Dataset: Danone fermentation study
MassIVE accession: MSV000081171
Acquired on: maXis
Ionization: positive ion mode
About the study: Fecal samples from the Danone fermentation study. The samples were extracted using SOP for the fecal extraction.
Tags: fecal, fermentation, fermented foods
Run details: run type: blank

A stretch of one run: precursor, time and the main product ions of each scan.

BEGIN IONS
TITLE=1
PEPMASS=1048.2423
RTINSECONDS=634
87.0451 78
1023.7106 77
1024.1992 54
1024.7119 50
1025.6978 39
1044.2284 103
1044.7329 179
1045.2448 154
1045.7446 90
1046.2518 80
1046.3451 43
1046.6057 51
1046.7102 999
1048.2271 894
END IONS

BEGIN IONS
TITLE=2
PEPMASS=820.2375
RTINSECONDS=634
87.0423 417
158.9619 201
159.1414 166
235.1705 162
422.2659 176
802.5751 191
802.8921 558
803.2344 445
803.5490 371
816.0595 999
816.5545 537
817.5627 300
818.2625 180
820.2406 378
END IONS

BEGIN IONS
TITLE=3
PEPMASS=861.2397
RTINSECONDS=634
342.2223 342
583.4062 263
642.4647 215
795.5380 219
802.8849 460
803.2288 999
803.5524 762
803.8959 666
804.2328 263
857.6744 250
858.6072 460
859.2746 710
859.6251 719
859.7209 223
END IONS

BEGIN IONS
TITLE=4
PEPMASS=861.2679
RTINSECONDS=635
81.0328 88
447.2993 98
525.3560 139
802.8876 199
803.1813 83
803.2263 359
803.5617 204
803.8943 113
804.2278 111
853.9481 98
858.6162 85
859.2761 261
859.6188 220
861.2669 999
END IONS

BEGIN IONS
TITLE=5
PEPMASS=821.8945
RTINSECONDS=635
81.0304 86
206.1391 70
353.8977 83
685.4451 118
802.8824 374
803.2214 360
803.3272 78
803.5571 329
803.8823 232
806.2482 80
818.2548 73
819.5357 103
820.2363 286
821.8901 999
END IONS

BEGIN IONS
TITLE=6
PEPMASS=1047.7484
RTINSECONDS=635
87.0433 265
159.1442 253
861.6281 253
904.9543 253
969.2358 271
1023.7211 302
1024.1860 339
1024.2389 284
1024.7195 302
1044.2311 895
1044.7239 999
1045.2452 895
1045.7423 962
1046.2474 931
END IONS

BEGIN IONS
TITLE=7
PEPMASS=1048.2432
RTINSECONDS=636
87.0438 33
115.0746 31
383.2787 39
960.7241 23
1023.7014 36
1024.7247 30
1044.2336 145
1044.7327 185
1045.2367 340
1045.3447 24
1045.7482 189
1046.2568 65
1046.7074 676
1048.2332 999
END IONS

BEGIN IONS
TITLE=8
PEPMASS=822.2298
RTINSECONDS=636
87.0424 332
229.1369 131
787.5443 125
802.8856 596
803.2232 999
803.5574 653
803.8998 234
807.2440 125
819.5164 136
819.9027 444
820.2365 669
820.5115 134
820.5750 666
822.2203 884
END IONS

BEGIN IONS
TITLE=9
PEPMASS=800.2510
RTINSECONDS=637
87.0442 539
99.0785 999
117.0904 534
175.1316 526
305.8730 588
389.2531 601
467.3133 604
496.8315 620
505.3371 730
525.3439 578
583.3975 657
737.5008 685
795.5563 682
796.5389 528
END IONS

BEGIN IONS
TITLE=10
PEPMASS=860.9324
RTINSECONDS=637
87.0436 130
175.1314 143
409.7695 127
612.4114 174
642.4403 94
670.4647 100
737.4927 97
802.8904 138
803.2291 278
803.5541 151
803.8901 182
858.6165 108
859.2867 148
860.9286 999
END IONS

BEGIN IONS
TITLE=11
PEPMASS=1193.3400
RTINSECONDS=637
200.1328 61
233.1678 67
274.9839 52
293.7068 49
463.3077 43
566.3792 43
795.5725 73
911.6364 99
1186.9441 43
1190.3597 110
1190.8182 49
1190.9055 47
1191.3577 151
1193.3406 999
END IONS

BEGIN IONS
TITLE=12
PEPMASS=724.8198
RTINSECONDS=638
101.0712 66
327.0786 49
663.4434 64
685.4324 999
686.4473 403
687.4391 51
706.4880 78
709.4879 65
721.4781 98
721.5120 83
722.5054 61
722.5247 68
723.1691 56
724.8170 161
END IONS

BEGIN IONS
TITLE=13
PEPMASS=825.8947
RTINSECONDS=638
166.1007 218
802.8776 641
803.1183 233
803.2259 972
803.5640 835
803.6251 191
803.8834 423
804.2278 310
821.5433 262
821.8827 900
822.2176 999
822.5563 555
822.9014 307
823.5396 367
END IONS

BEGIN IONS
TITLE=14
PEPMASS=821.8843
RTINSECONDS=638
87.0416 248
738.5024 147
764.8521 133
797.5596 110
802.8856 407
803.2274 503
803.5538 344
803.9041 117
818.9319 161
819.0046 119
819.9003 267
820.0935 131
820.2383 611
821.8867 999
END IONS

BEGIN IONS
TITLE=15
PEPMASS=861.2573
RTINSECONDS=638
108.0859 82
233.1706 83
505.3544 130
802.8877 188
803.2229 153
803.5580 249
803.8972 166
804.2324 134
853.9500 82
858.6210 86
858.9233 138
859.2873 196
859.6032 237
861.2626 999
END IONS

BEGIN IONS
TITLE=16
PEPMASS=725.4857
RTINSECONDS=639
87.0465 59
175.1317 57
273.1840 59
685.4365 999
686.4402 531
687.4369 99
706.1444 74
706.4748 52
722.5173 89
723.1660 71
723.5244 65
723.7486 78
723.8324 113
725.4876 381
END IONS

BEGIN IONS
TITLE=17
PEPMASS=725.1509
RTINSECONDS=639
87.0437 113
203.1304 37
358.2428 31
495.2618 31
551.3226 35
685.4343 999
686.4349 346
687.4459 77
705.4604 34
721.4797 75
722.5027 98
723.1636 90
723.5046 160
725.1492 321
END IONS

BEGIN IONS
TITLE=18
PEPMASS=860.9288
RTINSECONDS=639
87.0450 119
117.0893 76
438.2912 100
447.2929 98
802.8809 147
803.2352 280
803.5568 406
803.8945 112
853.5995 134
857.2449 81
857.9767 95
858.6024 168
859.2846 95
860.9294 999
END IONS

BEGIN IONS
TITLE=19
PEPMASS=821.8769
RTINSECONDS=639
87.0414 236
229.1478 135
341.1888 124
802.8887 550
803.2271 763
803.5632 430
818.0970 109
818.2272 183
818.5077 199
819.0712 159
819.6032 105
819.6478 150
820.2314 439
821.8846 999
END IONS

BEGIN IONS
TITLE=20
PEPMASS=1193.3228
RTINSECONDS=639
81.0289 67
139.1078 54
184.9811 46
215.1419 46
233.1761 67
351.2162 60
362.1637 46
559.5116 54
853.5873 60
901.6079 52
1190.3451 57
1190.8507 103
1191.3630 173
1193.3309 999
END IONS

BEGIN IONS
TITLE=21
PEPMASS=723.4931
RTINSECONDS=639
226.1198 45
264.1841 53
295.8583 41
345.1654 45
553.3629 52
663.4503 53
685.4337 999
686.4384 298
719.4823 43
720.4747 41
720.8665 52
721.4867 173
721.5901 85
723.5021 142
END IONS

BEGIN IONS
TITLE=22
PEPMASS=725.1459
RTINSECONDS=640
87.0439 64
175.1336 57
200.1261 93
203.1270 100
258.1646 72
337.1003 65
685.4346 999
686.4351 390
687.4331 104
721.5012 122
722.5075 142
723.1633 110
723.4982 168
725.1487 642
END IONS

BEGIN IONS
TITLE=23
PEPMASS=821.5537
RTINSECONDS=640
87.0399 148
157.1188 154
429.2795 159
510.3306 120
686.4426 135
786.0546 141
787.0567 130
802.8828 510
803.2152 669
803.5490 382
806.8660 141
819.7698 182
819.8873 396
821.5548 999
END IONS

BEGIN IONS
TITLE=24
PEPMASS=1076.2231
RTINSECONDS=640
87.0427 47
455.1236 53
710.8302 64
1029.7368 89
1030.5067 53
1046.4646 60
1047.7117 51
1048.7598 56
1052.7096 138
1073.2545 107
1073.7385 162
1074.2520 176
1074.5319 71
1076.2329 999
END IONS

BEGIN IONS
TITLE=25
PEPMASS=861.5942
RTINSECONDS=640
438.2894 81
496.3279 75
583.8901 108
795.5338 103
802.8815 203
803.2189 361
803.5560 192
803.9050 142
804.4583 94
853.5997 99
859.2766 216
859.6099 282
859.9445 233
861.5966 999
END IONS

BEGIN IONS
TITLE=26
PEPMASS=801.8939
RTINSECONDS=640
117.0900 579
157.1026 372
409.2664 422
438.2838 808
496.3288 343
496.8321 341
525.3515 619
563.3741 543
583.3977 498
621.4243 404
679.4629 632
737.4919 496
795.5425 999
799.9193 477
END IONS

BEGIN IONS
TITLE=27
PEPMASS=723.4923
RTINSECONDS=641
87.0420 205
99.0789 64
101.0708 65
101.0947 96
117.0876 65
200.1257 105
215.1463 72
255.1565 69
338.1083 66
685.4357 999
686.4349 321
720.4926 129
721.5001 230
723.4856 174
END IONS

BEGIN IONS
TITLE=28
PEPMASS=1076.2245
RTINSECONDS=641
87.0416 219
388.3465 74
485.3098 70
591.3631 77
804.5693 65
936.6484 63
1048.2317 83
1052.6942 70
1054.2246 65
1056.7291 68
1073.2727 135
1073.7322 273
1074.2463 181
1076.2271 999
END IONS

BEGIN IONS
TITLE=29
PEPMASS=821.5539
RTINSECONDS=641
87.0413 170
175.1340 93
203.1264 89
287.1900 105
786.5300 122
802.8851 374
803.2291 657
803.5564 313
803.8850 111
817.9496 142
818.8613 89
818.9437 98
819.8976 326
821.5502 999
END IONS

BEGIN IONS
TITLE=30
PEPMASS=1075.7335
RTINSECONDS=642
87.0429 146
117.0915 55
338.1152 40
668.1783 50
802.9091 32
803.5740 38
901.5764 29
905.2443 31
1052.7246 62
1053.2249 84
1054.2175 29
1073.2333 129
1073.7565 162
1075.7274 999
END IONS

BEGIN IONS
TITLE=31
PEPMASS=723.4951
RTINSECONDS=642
81.0285 198
87.0432 151
287.1827 73
302.1788 70
319.2143 79
351.2351 87
612.3940 73
685.4357 999
686.4407 320
687.4374 84
721.1728 79
721.4366 101
721.5052 284
723.5049 185
END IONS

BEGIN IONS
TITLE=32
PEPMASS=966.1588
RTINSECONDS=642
235.1615 156
337.1085 263
670.9014 188
861.2552 156
921.6232 196
943.1422 167
961.1815 146
961.6940 210
962.2646 171
962.6661 160
963.1758 156
963.6945 242
964.1972 252
966.1713 999
END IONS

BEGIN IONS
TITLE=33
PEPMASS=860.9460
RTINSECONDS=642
525.8486 322
583.3973 449
670.4532 342
802.8946 845
803.2231 999
803.5620 952
803.8877 483
804.2274 757
853.5784 663
854.6055 322
857.5847 469
857.9841 375
858.6209 369
859.2792 972
END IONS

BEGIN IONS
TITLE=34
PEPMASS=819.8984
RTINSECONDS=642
87.0416 999
685.4329 306
802.8822 803
803.2269 539
815.5640 625
816.0206 797
816.0640 944
816.5467 515
816.9000 325
817.0620 398
817.5490 264
817.6024 368
818.2403 429
819.9048 766
END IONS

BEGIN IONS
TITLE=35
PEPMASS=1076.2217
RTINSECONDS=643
87.0430 84
88.0447 27
203.1266 51
389.0635 24
601.2430 24
863.5428 24
1047.2151 31
1047.7262 25
1052.7162 52
1073.2446 196
1073.7544 162
1073.9907 39
1074.2522 191
1076.2316 999
END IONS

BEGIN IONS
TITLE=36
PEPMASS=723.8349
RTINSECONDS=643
81.0318 117
87.0425 207
99.0802 141
197.1122 104
233.1778 160
685.4344 999
686.4398 455
687.4419 120
718.5168 78
720.9698 125
721.5020 271
721.5864 97
721.8601 80
723.8344 284
END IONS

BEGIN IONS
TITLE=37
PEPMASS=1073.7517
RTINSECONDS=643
86.9251 195
87.0415 536
204.9890 240
233.1809 179
255.1506 279
1052.7308 296
1053.2247 346
1069.6887 223
1069.7437 223
1070.7806 223
1071.2262 240
1071.7618 279
1071.9580 195
1073.7465 999
END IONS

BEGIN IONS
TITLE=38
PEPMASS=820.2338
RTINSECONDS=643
87.0421 249
157.1216 240
203.1304 249
226.9546 287
802.8938 609
803.2264 424
803.5499 249
816.0579 870
816.5726 532
817.0623 724
817.5875 270
818.2355 274
818.5629 356
820.2365 999
END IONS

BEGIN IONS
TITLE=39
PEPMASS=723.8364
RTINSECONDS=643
81.0290 97
87.0430 416
117.0918 131
200.1215 176
203.1268 167
229.1410 100
287.1862 102
663.4494 150
685.4355 999
686.4296 323
720.0059 86
720.5048 106
721.4973 251
723.8383 332
END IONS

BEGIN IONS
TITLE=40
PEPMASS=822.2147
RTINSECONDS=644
158.9642 86
758.0286 111
786.5378 106
802.8846 390
803.2242 450
803.5582 415
803.8766 135
818.5776 170
818.9194 137
819.2429 169
819.9023 213
820.2380 287
820.5725 292
822.2218 999
END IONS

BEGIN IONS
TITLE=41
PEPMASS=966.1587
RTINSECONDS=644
226.9529 78
309.1716 84
921.6147 99
921.6756 69
932.1493 88
942.6558 93
943.6718 80
961.4189 60
961.6485 88
962.5085 78
963.1738 181
963.6613 261
964.1996 121
966.1661 999
END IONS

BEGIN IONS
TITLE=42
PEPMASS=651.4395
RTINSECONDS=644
337.1058 999
338.1107 193
339.1263 64
409.7814 41
583.4034 28
595.8122 29
612.9077 33
648.3972 57
648.4446 110
648.7387 38
649.1089 34
649.3577 29
649.4279 54
651.4443 193
END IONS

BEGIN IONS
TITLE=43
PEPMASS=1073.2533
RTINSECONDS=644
87.0422 346
175.1350 312
203.1249 242
359.1992 218
399.2479 194
789.6835 185
822.2688 175
1053.2258 180
1053.7328 246
1068.4237 175
1070.7567 355
1071.2775 180
1071.7156 189
1073.2396 999
END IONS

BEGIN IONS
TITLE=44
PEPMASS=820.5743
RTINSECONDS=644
87.0432 447
115.0771 191
117.0888 207
593.7303 191
686.4484 187
785.5195 191
798.0386 220
802.8875 655
803.2144 423
803.5524 381
816.5602 199
817.9044 220
818.5712 282
820.5714 999
END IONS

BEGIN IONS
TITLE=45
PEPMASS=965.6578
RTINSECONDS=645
569.4529 100
725.4598 147
848.5405 97
850.0065 100
921.6135 156
942.6670 122
943.1478 156
957.1152 117
961.1528 203
961.6729 175
962.6584 114
963.1978 392
963.6894 276
965.6635 999
END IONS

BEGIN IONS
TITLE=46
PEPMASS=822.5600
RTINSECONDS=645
87.0420 213
99.0790 129
371.2437 156
554.3820 140
802.8878 408
803.2297 494
803.5571 634
803.8878 127
804.2238 166
819.9041 336
820.2270 312
820.5619 572
820.9091 285
822.5599 999
END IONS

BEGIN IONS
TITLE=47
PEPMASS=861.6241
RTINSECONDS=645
186.1207 302
494.3409 243
524.8668 232
525.3513 529
795.5444 313
802.8745 464
803.2208 567
803.5309 599
803.9140 243
858.0739 308
858.5833 454
859.2739 616
859.6165 729
859.9537 999
END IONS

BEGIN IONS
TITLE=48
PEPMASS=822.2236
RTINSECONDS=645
87.0443 89
117.0902 122
787.0410 83
802.8701 88
803.2268 227
803.5552 167
803.8920 193
804.2265 96
818.9230 81
819.5929 96
819.8813 114
820.2363 345
820.5704 317
822.2217 999
END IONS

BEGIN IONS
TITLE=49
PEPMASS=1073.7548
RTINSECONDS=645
87.0419 270
117.0921 255
229.1429 255
233.1761 333
399.2346 416
724.9291 291
803.5723 234
1047.7534 224
1052.7246 380
1053.2278 369
1053.7469 442
1070.7632 286
1071.2733 494
1073.7502 999
END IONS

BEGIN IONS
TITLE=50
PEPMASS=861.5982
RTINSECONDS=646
267.1707 75
641.4360 86
735.4811 70
802.8893 154
803.2330 208
803.5512 109
858.5740 70
858.6514 74
859.2770 134
859.3765 68
859.5359 70
859.6083 282
859.9647 170
861.5969 999
END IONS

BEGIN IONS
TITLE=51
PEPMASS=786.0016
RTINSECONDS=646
81.0288 265
99.0841 370
124.0848 279
166.1253 258
770.7401 321
782.5444 279
782.7994 370
783.0170 412
783.1914 559
783.5391 999
783.7207 454
783.8738 594
784.0616 692
784.2041 363
END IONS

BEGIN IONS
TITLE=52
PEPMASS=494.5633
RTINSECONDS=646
158.9632 46
162.9968 28
222.9722 21
242.2859 39
254.2440 26
270.3051 26
290.9084 21
423.3942 23
427.2052 41
453.0405 21
476.2560 24
476.9594 32
492.5491 32
494.5647 999
END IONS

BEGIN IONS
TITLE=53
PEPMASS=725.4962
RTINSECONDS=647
81.0299 44
87.0428 115
117.0912 61
200.1199 52
229.1405 55
287.1874 45
685.4353 501
686.4372 230
687.4468 60
722.5134 65
723.1666 208
723.5032 156
723.8376 186
725.4876 999
END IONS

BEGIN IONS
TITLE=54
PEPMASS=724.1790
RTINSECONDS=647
87.0428 336
99.0804 92
101.0674 105
117.0886 197
175.1294 133
215.1453 116
316.2026 163
359.2039 114
685.4356 999
686.4399 276
720.5161 95
721.4943 197
721.8332 134
722.5087 122
END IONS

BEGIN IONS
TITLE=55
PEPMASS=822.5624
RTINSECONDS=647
87.0410 254
203.1266 148
438.7910 158
787.5768 168
802.8852 494
803.2245 606
803.5593 246
819.5499 194
819.8929 365
820.2347 383
820.5699 898
820.9057 412
821.0448 189
822.5535 999
END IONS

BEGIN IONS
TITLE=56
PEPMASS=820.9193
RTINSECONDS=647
87.0407 278
226.9507 287
354.1976 222
447.2989 349
802.7325 231
802.8932 999
803.2239 467
803.5598 721
803.8831 222
816.5441 245
817.0559 490
818.5795 740
818.9297 382
820.9225 712
END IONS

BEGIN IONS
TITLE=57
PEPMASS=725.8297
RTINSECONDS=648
87.0424 88
200.1144 68
244.1646 65
460.6631 48
685.4343 658
686.4387 305
687.4360 77
718.5013 52
723.1673 241
723.4991 269
723.8387 212
723.9907 62
724.1622 235
725.8299 999
END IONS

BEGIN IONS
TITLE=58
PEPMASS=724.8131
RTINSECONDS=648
81.0274 69
87.0434 287
203.1273 81
417.2401 68
685.3733 54
685.4379 678
686.4459 327
687.4409 61
721.5243 70
722.5142 122
722.5916 72
723.1503 128
723.2141 58
724.8146 999
END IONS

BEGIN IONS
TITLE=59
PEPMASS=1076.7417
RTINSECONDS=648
87.0432 134
117.0940 45
203.1280 64
534.3329 56
765.5092 47
891.2866 46
1052.7092 47
1053.2242 127
1053.7327 56
1073.2495 303
1073.7399 161
1074.2461 217
1074.7522 120
1076.7340 999
END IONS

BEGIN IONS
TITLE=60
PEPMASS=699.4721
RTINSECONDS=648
175.1323 130
305.8592 164
311.2974 116
319.2074 144
384.3284 113
439.0041 123
458.2992 120
505.9588 120
591.3821 144
655.0367 133
695.9514 116
696.6311 154
696.9998 192
699.4724 999
END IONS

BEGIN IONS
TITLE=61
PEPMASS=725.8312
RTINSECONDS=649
81.0297 79
87.0433 110
117.0895 68
203.1307 54
244.1633 58
685.4340 467
686.4356 169
723.1642 73
723.5065 129
723.8344 170
724.0013 62
724.1797 127
724.2469 85
725.8290 999
END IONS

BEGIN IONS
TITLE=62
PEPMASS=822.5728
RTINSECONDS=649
117.0897 77
200.1185 93
337.1035 103
802.8746 208
803.2222 283
803.5562 271
803.8896 120
819.6017 79
819.9070 209
820.2365 376
820.5728 446
820.9214 204
821.0563 120
822.5686 999
END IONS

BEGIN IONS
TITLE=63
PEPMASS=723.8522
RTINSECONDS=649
81.0292 108
87.0416 221
117.0887 137
175.1320 80
186.1240 187
203.1269 83
215.1447 92
244.1633 92
258.1628 90
389.2557 90
685.4350 999
686.4442 394
687.4525 86
721.5014 269
END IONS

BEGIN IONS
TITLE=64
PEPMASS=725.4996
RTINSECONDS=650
87.0413 122
117.0921 102
186.1214 75
200.1164 60
337.1090 55
551.3432 79
685.4363 436
686.4411 237
687.4393 149
723.1659 108
723.5032 240
723.8506 188
723.9984 57
725.4948 999
END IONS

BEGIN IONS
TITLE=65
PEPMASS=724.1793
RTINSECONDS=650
81.0293 80
87.0435 156
117.0905 231
175.1344 285
186.1194 73
316.2063 77
337.1057 69
495.2572 88
685.4347 999
686.4331 225
720.4893 64
721.5021 118
722.5336 101
724.1815 107
END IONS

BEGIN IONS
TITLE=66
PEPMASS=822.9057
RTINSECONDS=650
87.0431 193
99.0793 103
802.8848 164
803.2247 277
803.5474 392
803.8901 166
819.2529 125
819.9026 141
820.2337 416
820.5862 310
820.9029 183
821.0664 123
821.2590 351
822.8994 999
END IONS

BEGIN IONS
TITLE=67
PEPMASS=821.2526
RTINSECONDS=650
87.0427 316
117.0902 396
269.1315 241
438.2887 293
505.3435 258
583.3979 304
685.4581 299
795.5368 253
797.5449 488
802.8960 999
803.2244 316
817.0781 310
818.5789 258
819.0866 258
END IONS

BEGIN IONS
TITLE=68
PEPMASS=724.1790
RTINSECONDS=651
81.0325 117
87.0413 216
117.0907 114
215.1461 126
233.1759 180
247.8244 84
273.1895 91
685.4340 999
686.4416 385
687.4389 82
720.4678 81
720.9868 131
722.5253 99
724.1780 407
END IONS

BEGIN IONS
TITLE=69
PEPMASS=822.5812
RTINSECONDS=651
81.0273 71
101.0688 56
244.1609 61
445.2796 64
787.5319 59
802.8873 192
803.2318 135
803.5612 93
803.8953 88
819.9085 97
820.2339 200
820.5684 274
820.9089 109
822.5693 999
END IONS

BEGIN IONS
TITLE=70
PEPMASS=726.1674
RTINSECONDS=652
117.0897 134
325.2264 91
561.3655 87
685.4395 999
686.4366 389
687.4449 147
722.5225 87
723.1658 108
723.5015 193
723.8303 164
724.0046 92
724.1732 181
724.5160 190
726.1673 824
END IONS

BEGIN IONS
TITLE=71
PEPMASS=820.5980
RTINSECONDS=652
87.0455 454
229.1377 428
380.2416 337
389.2469 480
438.2868 558
447.2967 376
496.3304 344
737.5057 441
802.8993 798
816.0526 422
816.5611 999
817.0880 753
817.5521 337
818.9316 350
END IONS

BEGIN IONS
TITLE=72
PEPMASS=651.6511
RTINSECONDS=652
95.9523 29
226.8432 27
337.1045 999
338.1106 208
339.1075 36
399.0179 32
478.8158 29
565.7250 28
648.1027 124
648.4371 165
649.1152 58
649.4229 91
649.5740 32
651.6500 42
END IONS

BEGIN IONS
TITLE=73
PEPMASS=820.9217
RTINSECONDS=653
81.0273 496
99.0791 715
203.1257 518
390.2604 423
554.3871 459
583.3963 416
615.5746 408
785.5305 408
786.5333 438
803.2367 430
817.0616 736
817.5516 467
819.2573 897
820.9224 999
END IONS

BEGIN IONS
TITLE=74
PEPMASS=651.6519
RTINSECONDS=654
215.1478 45
264.1830 68
337.0227 29
337.0508 40
337.1031 999
338.1072 178
339.1107 43
648.1034 85
648.4481 161
648.7733 32
649.1126 70
649.4102 94
649.4803 40
649.5281 35
END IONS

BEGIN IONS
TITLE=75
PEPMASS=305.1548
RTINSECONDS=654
91.0535 23
113.0600 49
178.0385 31
195.1752 26
212.2367 29
238.0010 30
240.2686 30
259.0464 23
291.3185 26
303.1083 36
303.1382 58
305.1568 999
END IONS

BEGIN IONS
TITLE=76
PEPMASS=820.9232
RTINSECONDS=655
87.0441 838
117.0913 396
175.1335 318
200.1221 304
389.2494 281
429.2845 299
447.2930 391
467.8088 299
525.3323 295
615.5762 318
616.5824 304
802.8854 290
803.2236 373
820.9233 999
END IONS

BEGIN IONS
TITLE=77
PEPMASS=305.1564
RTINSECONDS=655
113.0580 63
169.0036 44
190.0501 31
217.0835 32
237.9950 27
243.1117 32
254.9207 32
263.1652 22
269.9577 31
303.1033 62
303.1442 100
303.3103 24
305.1566 999
END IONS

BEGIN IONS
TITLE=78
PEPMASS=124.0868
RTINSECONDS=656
83.0566 29
124.0862 999
END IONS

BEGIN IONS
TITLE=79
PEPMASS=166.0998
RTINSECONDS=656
84.0387 53
107.0628 32
122.0735 41
124.0858 863
125.0727 54
125.0893 76
145.9250 63
148.0855 45
166.0965 999
END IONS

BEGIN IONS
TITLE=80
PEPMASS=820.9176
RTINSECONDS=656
87.0437 424
117.0863 318
186.1215 238
226.9602 280
409.2635 257
438.2832 250
787.0372 265
802.8923 295
817.5723 246
818.4440 250
818.5170 269
818.5846 265
819.2609 284
820.9101 999
END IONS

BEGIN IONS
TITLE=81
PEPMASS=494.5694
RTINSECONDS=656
90.9648 21
101.0947 16
158.9631 33
164.9220 23
226.9513 48
230.2503 17
242.2872 23
270.3143 18
289.1348 18
425.2249 17
447.2375 16
449.3370 22
492.5582 24
494.5670 999
END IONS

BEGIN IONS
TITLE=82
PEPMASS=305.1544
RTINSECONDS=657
91.0543 47
105.0635 41
113.0629 58
212.2322 52
213.2425 25
222.9580 57
238.9479 35
250.1556 31
280.9160 39
303.0679 34
303.1450 36
305.1556 999
END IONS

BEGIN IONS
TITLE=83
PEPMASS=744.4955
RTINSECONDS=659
87.0420 118
99.0756 79
145.0860 134
186.1218 74
203.1290 110
258.1689 75
530.3464 84
725.8310 103
726.1730 96
741.4686 68
741.9979 71
742.5062 233
742.8439 248
744.4990 999
END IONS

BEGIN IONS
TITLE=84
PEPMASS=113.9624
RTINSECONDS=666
84.9575 15
90.9466 690
99.0043 26
100.0056 45
100.9415 102
108.0063 41
108.9577 191
113.9626 999
END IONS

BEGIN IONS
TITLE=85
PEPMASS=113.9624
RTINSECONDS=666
90.9465 701
91.9463 17
92.9507 15
99.0070 45
100.9414 125
108.9574 171
113.9625 999
END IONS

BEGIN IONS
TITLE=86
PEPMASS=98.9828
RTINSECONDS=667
78.9996 14
80.9754 21
86.9822 12
87.0029 138
88.0026 11
89.0013 19
90.9458 10
96.0088 155
97.0077 105
98.9828 999
END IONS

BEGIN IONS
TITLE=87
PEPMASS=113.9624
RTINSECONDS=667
89.9984 16
90.9463 698
99.0043 20
100.0041 16
100.9422 81
108.9557 152
113.9625 999
END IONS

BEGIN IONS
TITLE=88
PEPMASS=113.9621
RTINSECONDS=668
90.9463 724
100.9417 190
108.0102 15
108.9569 211
113.9623 999
END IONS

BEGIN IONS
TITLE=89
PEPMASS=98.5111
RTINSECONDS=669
74.9518 34
77.9968 60
78.9998 73
80.9716 41
86.0040 45
87.0034 999
88.0084 73
90.9448 80
93.0470 67
95.0083 71
96.0070 910
97.0089 131
END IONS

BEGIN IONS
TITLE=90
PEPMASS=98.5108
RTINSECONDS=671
77.9978 90
78.9982 36
87.0031 999
88.9993 30
89.9472 24
90.9465 42
96.0078 693
97.0085 107
END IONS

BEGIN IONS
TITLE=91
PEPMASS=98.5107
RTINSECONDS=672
74.9506 62
77.9964 49
87.0034 999
88.0642 35
90.9396 31
94.8643 34
95.0071 32
96.0087 583
97.0062 112
END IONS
